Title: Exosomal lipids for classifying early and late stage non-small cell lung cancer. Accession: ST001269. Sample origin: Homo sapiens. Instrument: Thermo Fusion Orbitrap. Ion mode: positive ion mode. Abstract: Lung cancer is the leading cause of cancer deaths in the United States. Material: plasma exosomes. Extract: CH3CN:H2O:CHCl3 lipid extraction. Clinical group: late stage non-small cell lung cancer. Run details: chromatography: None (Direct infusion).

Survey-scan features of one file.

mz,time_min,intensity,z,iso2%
474.940,7.44,4.7e4,-,-
369.199,7.44,4.6e4,-,-
697.849,7.44,4.3e4,-,-
805.155,7.44,3.9e4,-,-
731.843,7.44,3.9e4,-,-
548.828,7.44,3.8e4,-,-
1212.453,7.44,3.4e4,-,-
207.138,7.53,3.5e4,-,-
251.201,7.62,2.7e4,-,-
180.138,7.71,4.1e4,-,-
236.177,7.71,3.6e4,-,-
305.172,7.71,3.5e4,-,-
856.745,7.71,3.1e4,-,-
902.817,7.80,4.0e5,-,-
300.202,7.80,3.1e5,1,-
888.802,7.80,4.9e4,-,-
267.195,7.80,4.3e4,-,-
533.341,7.80,4.1e4,-,-
302.269,7.80,4.0e4,-,-
258.170,7.80,3.9e4,-,-
474.402,7.80,3.9e4,-,-
228.232,7.80,3.9e4,-,-
386.238,7.80,3.8e4,-,-
281.175,7.80,3.4e4,-,-
814.688,7.80,3.4e4,-,-
685.415,7.80,3.4e4,-,-
821.742,7.80,3.3e4,-,-
221.181,7.80,3.2e4,-,-
597.449,7.80,3.1e4,-,-
274.274,7.80,3.1e4,-,-
906.842,7.80,3.0e4,-,-
823.758,7.80,2.9e4,-,-
414.321,7.80,2.8e4,-,-
338.342,7.89,5.3e6,-,-
874.786,7.89,7.0e5,-,-
786.601,7.89,6.1e5,-,-
900.802,7.89,2.9e5,-,-
850.786,7.89,1.8e5,-,-
781.555,7.89,4.6e4,-,-
909.787,7.89,4.5e4,-,-
489.314,7.89,4.3e4,-,-
540.535,7.89,4.0e4,-,-
756.554,7.89,3.9e4,-,-
692.480,7.89,3.8e4,-,-
229.272,7.89,3.8e4,-,-
213.149,7.89,3.6e4,-,-
1023.773,7.89,3.5e4,-,-
518.317,7.89,3.5e4,-,-
901.726,7.89,3.5e4,-,-
191.107,7.89,3.4e4,-,-
683.490,7.89,3.3e4,-,-
503.377,7.89,3.2e4,-,-
337.329,7.89,3.2e4,-,-
852.797,7.89,3.2e4,-,-
664.603,7.89,3.1e4,-,-
528.393,7.89,2.8e4,-,-
759.588,8.07,3.7e4,-,-
696.526,8.07,3.7e4,-,-
787.669,8.16,3.9e4,-,-
357.067,8.16,3.6e4,-,-
844.739,8.16,3.4e4,-,-
251.185,8.16,2.9e4,-,-
223.169,8.16,2.8e4,-,-
663.855,8.25,4.5e4,-,-
173.449,8.34,7.8e4,-,-
300.202,8.43,3.7e5,-,-
259.167,8.43,3.6e4,-,-
610.915,8.52,4.8e4,-,-
616.816,8.52,4.0e4,-,-
379.916,8.52,3.9e4,-,-
478.844,8.52,3.7e4,-,-
256.962,8.52,3.5e4,-,-
227.955,8.61,3.8e4,-,-
218.920,8.61,3.7e4,-,-
856.745,8.61,3.3e4,-,-
223.096,8.79,4.4e4,-,-
895.715,8.79,2.7e4,-,-
618.830,8.79,2.6e4,-,-
548.828,8.87,4.4e4,-,-
430.265,8.87,3.9e4,-,-
736.857,8.87,3.9e4,-,-
731.843,8.87,3.8e4,-,-
357.067,8.87,3.5e4,-,-
476.199,8.87,3.2e4,-,-
765.837,8.87,3.1e4,-,-
284.295,8.87,3.1e4,-,-
684.803,8.87,3.0e4,-,-
530.861,8.96,4.1e4,-,-
595.868,8.96,3.5e4,-,-
764.834,8.96,3.2e4,-,-
397.230,8.96,3.1e4,-,-
852.798,9.05,3.0e4,-,-
823.758,9.05,2.9e4,-,-
750.793,9.05,2.7e4,-,-
896.797,9.14,3.2e4,-,-
732.874,9.23,3.2e4,-,-
258.170,9.23,3.0e4,-,-
354.337,9.32,3.3e4,-,-
300.202,9.41,2.7e5,-,-
879.820,9.41,5.2e4,-,-
